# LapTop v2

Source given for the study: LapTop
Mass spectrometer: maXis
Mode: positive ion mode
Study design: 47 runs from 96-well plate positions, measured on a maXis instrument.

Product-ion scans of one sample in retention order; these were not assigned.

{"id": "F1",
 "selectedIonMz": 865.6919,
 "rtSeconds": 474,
 "mass_to_charge": [863.5943, 862.5795, 569.3383, 861.5812, 477.3475, 801.5529, 584.3329, 861.6273, 135.0732, 863.2798, 799.5199, 745.5176, 121.1070, 523.3587, 275.1692, 814.5749, 338.2965, 749.5737, 769.8531, 267.1247, 547.3290, 675.4517, 860.5184, 860.7518, 803.0831, 153.0907, 282.1400, 443.3347, 853.8638, 576.6194, 840.5052, 846.4885, 862.4835, 417.2433, 609.4098, 223.1386],
 "rel_int": [100, 86, 65, 58, 56, 53, 49, 47, 46, 46, 45, 43, 43, 42, 41, 41, 40, 40, 40, 39, 39, 39, 38, 38, 38, 37, 36, 36, 36, 36, 36, 36, 36, 35, 35, 34]}

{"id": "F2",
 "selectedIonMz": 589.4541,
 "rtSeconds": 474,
 "mass_to_charge": [333.1653, 587.4145, 335.2174, 335.1816, 308.2081, 333.1996, 235.1335, 331.1491, 433.3261, 334.1689, 254.1424, 261.1445, 459.7505, 307.1889, 377.3088, 233.0791, 381.3239, 207.1201, 209.1570, 243.1361, 233.1130, 351.1817, 49.9882, 177.0447, 264.1727, 265.1077, 281.3056, 154.1258, 578.8515, 277.1354, 333.9908, 337.2002, 582.0150, 225.0258, 251.8240, 530.4841],
 "rel_int": [100, 78, 40, 37, 30, 29, 29, 29, 25, 23, 22, 20, 20, 20, 19, 18, 18, 18, 18, 18, 17, 17, 16, 16, 16, 16, 16, 16, 16, 15, 15, 15, 15, 15, 15, 15]}

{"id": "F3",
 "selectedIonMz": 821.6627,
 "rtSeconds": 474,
 "mass_to_charge": [819.5638, 818.5566, 818.6284, 535.2896, 575.3894, 499.2811, 487.3633, 341.2178, 481.3134, 395.1526, 727.4341, 787.5937, 819.9955, 373.1588, 204.0663, 331.2345, 445.1286, 477.3582, 769.5718, 599.4268, 247.8793, 283.1342, 349.1908, 687.6242, 495.2591, 578.6697, 677.4352, 751.4749, 563.3710, 191.0681, 443.1924, 817.5471, 267.1826, 303.1588, 471.2010, 663.4163],
 "rel_int": [100, 39, 29, 28, 27, 26, 26, 24, 24, 23, 23, 23, 23, 23, 22, 22, 22, 22, 22, 22, 21, 21, 21, 21, 21, 21, 21, 21, 20, 20, 20, 20, 20, 20, 20, 20]}

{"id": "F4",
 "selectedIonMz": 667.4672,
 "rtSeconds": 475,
 "mass_to_charge": [599.4258, 600.4333, 665.4889, 621.4009, 664.4824, 667.4604, 622.4156, 601.4260, 353.2168, 663.4823, 155.0730, 365.1355, 599.0715, 201.1594, 345.7435, 444.2731, 596.4557, 600.5276, 213.1184, 665.9522, 189.1626, 282.3438, 581.2126, 333.2317, 181.1161, 261.1163, 531.3776, 647.4340, 143.0334, 179.0640, 217.0936, 284.1141, 351.1779, 356.1817, 634.4924, 109.0994],
 "rel_int": [100, 62, 43, 22, 22, 17, 13, 11, 11, 9, 9, 9, 9, 8, 8, 8, 8, 8, 7, 7, 7, 7, 7, 7, 7, 7, 7, 7, 6, 6, 6, 6, 6, 6, 6, 6]}

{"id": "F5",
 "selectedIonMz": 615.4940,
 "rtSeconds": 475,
 "mass_to_charge": [333.1714, 361.2005, 557.4324, 335.1793, 613.4342, 334.1653, 191.1039, 582.9007, 359.1710, 331.1477, 612.4488, 319.1787, 219.0935, 479.0421, 128.9730, 291.1695, 391.3135, 175.1553, 582.3992, 385.2028, 205.0874, 317.1758, 241.1474, 165.1183, 274.1509, 498.3573, 69.0632, 209.0707, 228.1358, 477.3549, 57.0083, 123.1151, 156.0897, 260.1917, 410.3505, 544.3784],
 "rel_int": [100, 87, 61, 55, 48, 43, 41, 40, 36, 36, 34, 33, 32, 31, 31, 30, 30, 29, 29, 28, 27, 27, 27, 26, 26, 26, 26, 26, 26, 26, 25, 25, 25, 25, 25, 25]}

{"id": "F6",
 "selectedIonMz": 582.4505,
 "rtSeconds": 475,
 "mass_to_charge": [580.4224, 515.3694, 579.4160, 233.1191, 579.4223, 516.3666, 469.3446, 571.9207, 331.1716, 239.2366, 558.8000, 580.1105, 262.1521, 291.1932, 343.2238, 233.1503, 537.3120, 170.8917, 191.1066, 517.3808, 271.1072, 283.1697, 292.1509, 537.7316, 543.7476, 384.9864, 405.4348, 221.8453, 579.1577, 123.0445, 129.0678, 195.9950],
 "rel_int": [100, 76, 75, 72, 61, 45, 37, 37, 35, 34, 34, 34, 31, 31, 31, 28, 28, 28, 28, 28, 27, 27, 27, 27, 27, 27, 26, 26, 25, 25, 25, 25]}

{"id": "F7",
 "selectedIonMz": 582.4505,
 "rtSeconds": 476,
 "mass_to_charge": [579.4178, 580.4124, 362.9156, 515.3721, 580.3629, 465.2025, 517.3885, 261.1497, 445.3138, 183.1071, 287.1655, 574.4815, 576.5042, 173.1606, 213.1095, 327.2126, 558.2355, 175.1314, 325.2142, 575.7023, 493.4016, 356.1701, 385.2904, 472.9850, 478.4369, 494.9135],
 "rel_int": [100, 53, 38, 36, 36, 28, 28, 27, 27, 25, 23, 22, 22, 21, 21, 21, 21, 20, 20, 20, 20, 19, 19, 19, 19, 19]}

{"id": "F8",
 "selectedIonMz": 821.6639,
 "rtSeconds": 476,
 "mass_to_charge": [819.5711, 787.0126, 818.5828, 659.4827, 647.4877, 817.5498, 518.2528, 163.1463, 347.1830, 750.4661, 757.5109, 818.5408, 817.5846, 234.1335, 475.3233, 148.0518, 777.4355, 132.0922, 213.1131, 227.1605, 337.2802, 421.2494, 404.2500, 428.7721, 432.2172, 715.9638, 69.9700, 515.3455, 152.0760, 217.0904, 289.1098, 302.8273, 317.1637, 189.0065, 202.8380, 309.1790],
 "rel_int": [100, 64, 64, 57, 55, 53, 48, 46, 46, 46, 46, 45, 45, 44, 44, 42, 42, 42, 42, 41, 40, 40, 39, 39, 39, 39, 39, 39, 38, 38, 38, 38, 38, 37, 37, 37]}

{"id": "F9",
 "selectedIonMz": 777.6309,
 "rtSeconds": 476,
 "mass_to_charge": [775.5372, 774.5234, 773.5479, 253.1382, 406.2275, 615.4326, 485.3015, 619.4501, 317.1707, 267.1642, 664.4250, 347.2942, 600.3419, 208.1485, 221.1821, 242.8548, 325.2070, 617.4545, 351.2111, 517.3924, 774.9991, 135.1170, 435.2090, 195.1716, 329.0987, 413.2758, 491.2529, 312.1266, 141.0732, 203.0589, 379.1905, 399.3114, 519.2911, 760.7370, 121.1044, 233.1123],
 "rel_int": [100, 34, 24, 22, 22, 19, 19, 19, 18, 16, 16, 16, 16, 16, 15, 15, 15, 15, 14, 14, 14, 14, 14, 14, 14, 14, 14, 13, 13, 13, 13, 13, 13, 13, 13, 13]}

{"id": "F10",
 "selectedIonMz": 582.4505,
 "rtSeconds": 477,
 "mass_to_charge": [579.4196, 580.4227, 261.1451, 580.4564, 445.3072],
 "rel_int": [100, 50, 49, 32, 30]}

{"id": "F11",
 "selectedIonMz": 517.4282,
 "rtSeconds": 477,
 "mass_to_charge": [261.1451, 515.3660, 262.1471, 233.1133, 261.1889, 121.1022, 105.0887, 105.0696, 163.1139, 95.0520, 125.0577, 193.0854, 255.0211, 445.3051, 514.4182, 264.1261, 389.2626, 71.8978, 135.0800, 470.5276, 151.0753, 201.8169, 247.9981, 263.1580, 393.3221, 475.3451, 261.0005, 370.2104, 371.0795, 256.0638, 262.0358, 329.1819, 46.9387, 109.0637, 450.3628, 458.3655],
 "rel_int": [100, 15, 14, 12, 7, 6, 5, 5, 5, 5, 5, 5, 5, 5, 5, 5, 5, 4, 4, 4, 4, 4, 4, 4, 4, 4, 4, 4, 4, 4, 4, 4, 4, 4, 4, 4]}

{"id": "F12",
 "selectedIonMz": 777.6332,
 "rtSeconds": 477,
 "mass_to_charge": [775.5338, 773.5308, 760.5289, 774.5399, 519.2945, 485.2839, 451.2748, 95.0850, 235.1022, 337.1018, 641.4082, 379.2022, 209.0792, 338.1976, 211.1257, 241.1195, 459.3665, 557.4185, 664.4765, 399.2758, 165.0544, 287.0847, 623.3364, 648.4581, 743.4283, 689.9908, 369.1934, 263.1558, 317.1744, 331.1004, 517.3453, 417.2268, 615.4258, 334.0815, 386.2201, 64.0780],
 "rel_int": [100, 21, 21, 20, 20, 18, 15, 14, 14, 13, 13, 13, 12, 12, 12, 12, 11, 11, 11, 11, 11, 11, 11, 11, 11, 11, 11, 10, 10, 10, 10, 10, 10, 10, 10, 10]}

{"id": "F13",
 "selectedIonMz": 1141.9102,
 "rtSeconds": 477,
 "mass_to_charge": [1139.7849, 226.9519, 430.9037, 335.1887, 575.3859, 589.3936, 631.4308, 1137.7983, 147.9987, 377.1025, 176.1276, 267.1304, 665.5329, 731.5047, 752.3961, 677.4879, 304.9767, 331.1366, 605.4017, 730.4886, 917.5981, 162.9534, 301.9249, 1022.5601, 190.1236, 191.0955, 478.4414, 479.2395, 545.3760, 547.4260, 1131.8062, 303.1874, 307.1649, 627.3693, 949.6853, 529.3074],
 "rel_int": [100, 48, 47, 42, 42, 41, 41, 41, 40, 40, 39, 38, 38, 38, 38, 38, 37, 37, 37, 37, 37, 36, 36, 36, 36, 36, 36, 36, 36, 36, 36, 35, 35, 35, 35, 34]}

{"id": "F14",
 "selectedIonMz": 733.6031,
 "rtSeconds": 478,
 "mass_to_charge": [731.5159, 401.2290, 730.5146, 645.4478, 504.3010, 671.4507, 675.4449, 475.2627, 730.5229, 530.3270, 361.2332, 477.3542, 226.9488, 365.4470, 718.8136, 293.1737, 351.2150, 594.4125, 398.0291, 419.2423, 233.0845, 646.4493, 685.6749, 692.4819, 729.5195, 446.3164, 582.4114, 663.4762, 353.1892, 362.2412, 532.6616, 163.1108, 290.6910, 350.2690, 729.6722, 661.5784],
 "rel_int": [100, 75, 69, 68, 63, 61, 60, 57, 57, 56, 54, 53, 53, 50, 49, 46, 45, 45, 43, 43, 42, 42, 42, 41, 41, 40, 40, 39, 39, 39, 39, 37, 37, 37, 37, 36]}

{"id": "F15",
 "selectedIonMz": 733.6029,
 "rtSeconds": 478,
 "mass_to_charge": [731.5246, 477.3568, 403.2476, 730.5152, 577.4001, 401.2259, 491.3637, 729.5473, 505.3558, 663.4826, 447.2583, 578.4020, 449.3003, 361.2119, 363.1706, 731.6290, 477.2527, 125.0312, 527.1552, 543.3304, 680.8933, 130.0411, 391.2035, 443.3139, 177.0924, 589.4614, 459.2689, 599.4124, 645.4562, 406.0557, 481.0159, 717.4789, 217.1581, 267.1556, 281.1956, 375.2085],
 "rel_int": [100, 60, 57, 54, 45, 44, 41, 41, 40, 38, 37, 36, 35, 34, 34, 33, 32, 31, 31, 31, 31, 30, 30, 30, 29, 29, 29, 29, 29, 28, 28, 28, 28, 28, 28, 27]}

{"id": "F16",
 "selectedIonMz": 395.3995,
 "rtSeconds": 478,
 "mass_to_charge": [159.1164, 145.1025, 105.0706, 129.0689, 147.1169, 133.1014, 157.1002, 119.0845, 161.1320, 131.0840, 93.0679, 213.1629, 117.0688, 186.1389, 95.0862, 173.1318, 185.1271, 227.1850, 163.1416, 187.1508, 143.0849, 247.2418, 169.0976, 144.0922, 184.1016, 329.3264, 189.1653, 268.1750, 85.0782, 70.9014, 171.1137, 158.1386, 116.0713, 134.1009, 179.1811, 199.1480],
 "rel_int": [100, 86, 82, 76, 53, 41, 34, 34, 33, 31, 28, 26, 25, 24, 23, 22, 21, 21, 20, 20, 20, 19, 18, 16, 15, 15, 14, 14, 14, 14, 14, 13, 13, 13, 13, 13]}

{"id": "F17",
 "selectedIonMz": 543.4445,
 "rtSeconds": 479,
 "mass_to_charge": [261.1465, 262.1468, 291.1505, 211.1374, 269.1397, 261.2027, 135.1171, 105.0737, 151.0798, 541.4348, 111.0833, 277.1024, 163.1059, 200.9480, 307.1513, 301.1793, 525.4283, 129.8960, 281.1489, 501.3539, 184.8903, 219.0994, 245.1568, 541.3253, 541.3847, 387.2808, 179.8232, 214.0193, 353.8962, 477.3564, 117.0660, 142.9336, 317.1676, 359.8730, 119.0888, 124.0879],
 "rel_int": [100, 31, 14, 10, 10, 10, 10, 9, 9, 9, 9, 9, 8, 8, 8, 8, 8, 8, 8, 8, 7, 7, 7, 7, 7, 7, 7, 7, 7, 7, 7, 7, 7, 7, 7, 7]}

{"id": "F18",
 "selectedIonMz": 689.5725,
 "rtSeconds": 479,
 "mass_to_charge": [687.4855, 361.2323, 349.1914, 433.2184, 345.1695, 407.2478, 267.1234, 687.6736, 415.2109, 389.2155, 100.9174, 435.2567, 617.3539, 443.3055, 221.1026, 413.3837, 419.2438, 283.1731, 392.0968, 429.2751, 535.3871, 221.1854, 265.1445, 233.1126, 264.2556, 339.3105, 374.1877, 451.3047, 688.0301, 295.2488, 444.1894, 687.9738, 202.0912, 331.1333, 436.2538, 687.1380],
 "rel_int": [100, 72, 64, 47, 43, 39, 39, 39, 38, 37, 36, 34, 34, 33, 33, 33, 33, 31, 31, 31, 31, 30, 30, 30, 30, 30, 30, 30, 30, 29, 29, 29, 28, 28, 28, 28]}

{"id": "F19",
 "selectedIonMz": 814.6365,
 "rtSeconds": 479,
 "mass_to_charge": [811.5521, 501.2871, 812.5628, 811.5077, 810.5865, 226.9472, 337.1053, 679.4827, 812.6087, 391.1996, 777.9633, 362.9404, 365.1371, 813.0945, 656.3670, 443.3055, 812.0261, 260.1629, 345.1725, 297.1345, 217.1874, 782.4680, 493.3404, 704.4796, 206.1140, 361.1718, 447.2964, 585.3970, 697.4731, 734.3425, 804.3799, 634.5327, 661.4102, 812.0798],
 "rel_int": [100, 80, 72, 60, 58, 54, 54, 53, 49, 49, 47, 44, 44, 43, 40, 39, 39, 39, 39, 38, 37, 37, 37, 35, 35, 35, 35, 35, 35, 35, 35, 34, 34, 34]}

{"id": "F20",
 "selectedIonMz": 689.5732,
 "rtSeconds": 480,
 "mass_to_charge": [687.5044, 687.4470, 361.2337, 433.2229, 415.2448, 407.2636, 686.5032, 685.4672, 686.4810, 389.2051, 222.1532, 687.9722, 362.1886, 233.0880, 663.4490, 671.4547, 362.2403, 686.1429, 119.9800, 149.0625, 432.2791, 459.3833, 291.8176, 430.1896, 534.3989, 647.4301, 687.7068, 284.1440, 585.3998, 421.2901, 600.4489, 179.9403, 258.1106, 263.1218, 300.2753, 332.1649],
 "rel_int": [100, 97, 61, 57, 49, 41, 41, 40, 40, 38, 38, 37, 37, 35, 35, 35, 35, 35, 34, 34, 33, 33, 33, 33, 33, 33, 33, 32, 32, 31, 31, 30, 30, 30, 30, 30]}

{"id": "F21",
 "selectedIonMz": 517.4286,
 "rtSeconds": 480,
 "mass_to_charge": [261.1468, 262.1472, 515.3661, 235.1260, 514.4088, 145.1002, 182.9403, 502.3555, 107.9705, 133.1088, 107.0835, 338.0474, 193.7850, 266.1107, 222.8859, 293.2903, 113.0666, 120.0584, 109.0619, 254.8019, 515.4466, 201.1817, 46.9060, 156.9528],
 "rel_int": [100, 18, 12, 7, 5, 4, 4, 4, 4, 4, 4, 4, 4, 4, 3, 3, 3, 3, 3, 3, 3, 3, 3, 3]}

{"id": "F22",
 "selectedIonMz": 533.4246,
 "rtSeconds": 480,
 "mass_to_charge": [275.1279, 249.1115, 531.3793, 531.3611, 279.1581, 369.2195, 319.1747, 133.0630, 301.7416, 331.2232, 391.2540, 531.4944, 405.2781, 231.1006, 485.3557, 119.0821, 267.1097, 109.0972, 225.1061, 408.7885, 215.7885, 486.3638, 203.1071, 221.1614, 261.1449, 330.2468, 530.3232, 155.1072, 248.1326, 273.0223, 417.6532, 474.2356, 477.2109, 496.5294, 304.1922, 344.2583],
 "rel_int": [100, 86, 78, 53, 51, 51, 42, 41, 41, 41, 40, 40, 40, 38, 38, 37, 37, 36, 36, 36, 35, 35, 35, 35, 35, 35, 35, 34, 34, 34, 34, 34, 33, 33, 32, 32]}

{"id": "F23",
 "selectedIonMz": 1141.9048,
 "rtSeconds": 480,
 "mass_to_charge": [1139.7949, 633.4244, 533.3657, 275.0369, 1138.7681, 1139.6870, 556.3763, 470.8940, 1138.6727, 263.1701, 453.1012, 159.9717, 256.9618, 309.1615, 169.0767, 241.1008, 391.1872, 517.3797, 621.3268, 663.5486, 226.9495, 261.1514, 456.8296, 499.1071, 589.3976, 705.4881, 344.1070, 651.4488, 378.2964, 661.4654, 997.1311, 352.0202, 1078.6763, 999.7702, 1039.4736, 152.0784],
 "rel_int": [100, 73, 70, 61, 60, 60, 57, 55, 55, 54, 53, 51, 51, 51, 50, 50, 50, 50, 50, 50, 49, 49, 49, 49, 49, 49, 48, 48, 47, 47, 47, 46, 46, 45, 45, 44]}

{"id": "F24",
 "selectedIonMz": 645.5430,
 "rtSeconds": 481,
 "mass_to_charge": [643.4588, 347.2171, 319.1879, 291.1552, 317.1788, 361.2276, 364.2130, 643.5417, 631.0345, 331.1789, 631.4485, 375.2086, 575.4153, 642.4518, 159.1275, 484.5232, 385.1338, 476.7892, 579.4175, 617.4314, 554.3701, 131.0837, 155.0922, 255.1541, 443.3337, 123.0763, 539.6133, 203.2457, 485.3464, 577.4030, 636.8223, 642.9500, 179.1115, 187.1600, 277.1368, 482.3851],
 "rel_int": [100, 46, 30, 28, 27, 27, 26, 24, 23, 22, 20, 19, 19, 19, 18, 18, 18, 18, 18, 18, 18, 17, 17, 17, 17, 17, 17, 17, 17, 17, 17, 17, 17, 17, 17, 17]}

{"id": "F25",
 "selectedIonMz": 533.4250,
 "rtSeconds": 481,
 "mass_to_charge": [531.3836, 249.1082, 277.1462, 259.1339, 399.2354, 247.0810, 432.3117, 530.3799, 531.7595, 331.2627, 518.3699, 531.3247, 313.7902, 510.6113, 512.4288, 252.1278, 369.3494, 391.2222, 433.0645, 496.9499, 158.9545, 181.0435, 285.2072, 375.2082, 504.9478, 487.2101, 226.1124, 406.8685, 280.1688, 377.3568, 248.3141, 333.7974, 341.2538, 531.2756],
 "rel_int": [100, 81, 28, 25, 22, 22, 21, 21, 21, 21, 20, 20, 20, 20, 20, 19, 19, 19, 19, 19, 19, 19, 18, 18, 18, 17, 17, 17, 17, 17, 16, 16, 16, 16]}

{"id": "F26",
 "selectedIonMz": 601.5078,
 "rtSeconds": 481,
 "mass_to_charge": [345.1990, 533.3795, 599.4277, 233.1079, 365.1385, 347.2119, 346.2057, 546.7041, 598.3916, 418.0918, 531.3672, 599.6622, 191.0704, 274.0284, 313.2585, 261.1469, 334.1790, 321.1618, 444.1090, 506.3206, 599.9439, 147.0782, 317.2057, 557.3847, 513.3295, 483.3464, 162.0988, 178.0830, 307.1540, 520.4410, 277.1992, 576.3936, 322.1835, 359.1519, 393.2893, 418.6938],
 "rel_int": [100, 68, 57, 22, 18, 17, 17, 16, 16, 16, 16, 16, 16, 15, 15, 15, 15, 14, 14, 14, 14, 14, 14, 14, 14, 14, 13, 13, 13, 13, 13, 13, 12, 12, 12, 12]}

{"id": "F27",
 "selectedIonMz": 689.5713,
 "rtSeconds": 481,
 "mass_to_charge": [361.2316, 686.4758, 687.4747, 433.2188, 431.2737, 267.1211, 361.1931, 431.2040, 209.0788, 317.2057, 377.2254, 417.2221, 338.3067, 222.0937, 617.4540, 257.1241, 685.4645, 378.3231, 249.1556, 226.9504, 123.0465, 216.9202, 666.7687, 193.0491, 210.1527, 550.3975, 175.1180, 400.3129, 410.1200, 667.4364, 102.0509, 161.1003, 525.3428, 378.2303, 449.2992, 674.4673],
 "rel_int": [100, 93, 67, 64, 45, 41, 41, 39, 39, 38, 36, 36, 36, 35, 33, 32, 31, 31, 30, 29, 29, 29, 29, 28, 28, 28, 28, 28, 28, 28, 27, 27, 27, 27, 27, 27]}

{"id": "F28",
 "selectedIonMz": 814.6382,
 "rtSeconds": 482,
 "mass_to_charge": [226.9534, 529.3386, 812.5605, 811.5760, 615.4269, 810.6002, 812.4890, 71.9010, 294.9452, 712.8110, 205.0870, 810.5371, 575.3967, 811.5328, 155.0774, 533.3539, 635.1824, 223.2420, 247.0873, 391.1778, 756.3874, 790.1723, 759.5298, 277.0984, 319.1851, 771.1541, 804.4963, 457.3435, 654.5969, 763.5688, 780.5370, 812.0211, 552.8635, 573.4089],
 "rel_int": [100, 79, 70, 67, 66, 63, 61, 56, 55, 55, 55, 54, 52, 51, 50, 49, 49, 48, 47, 47, 47, 47, 46, 45, 45, 45, 45, 45, 45, 45, 45, 45, 44, 44]}

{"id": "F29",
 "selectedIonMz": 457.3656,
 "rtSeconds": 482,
 "mass_to_charge": [201.0893, 457.3704, 455.3265, 190.0027, 242.0030, 237.1338, 95.9906, 161.1054, 290.1111, 111.1463, 275.1191, 283.1389, 219.0959, 301.1957, 194.0756, 335.2450, 338.1348, 455.3767, 455.2536, 211.1831, 260.0789],
 "rel_int": [100, 58, 46, 41, 41, 41, 38, 36, 34, 33, 33, 33, 32, 28, 28, 27, 25, 25, 23, 20, 18]}

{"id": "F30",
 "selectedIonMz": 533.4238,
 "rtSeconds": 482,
 "mass_to_charge": [531.3488, 531.3823, 489.3985, 249.1048, 247.0532, 365.2126, 449.2822, 279.1479, 466.3435, 250.1161, 457.9477, 262.9732, 385.3017, 294.2921, 431.3614, 521.5713, 298.7333, 149.1037, 204.0546, 121.1064, 197.1321, 281.0782, 419.7280, 456.0984, 531.2024, 298.8467, 390.6836, 430.4491, 458.8418, 488.0313, 123.0796, 192.8279, 230.7499, 323.2087, 454.9652, 522.2028],
 "rel_int": [100, 74, 66, 52, 48, 48, 47, 43, 43, 42, 41, 40, 40, 39, 39, 39, 37, 36, 36, 35, 35, 35, 35, 35, 35, 34, 34, 34, 34, 34, 34, 34, 34, 34, 34, 34]}
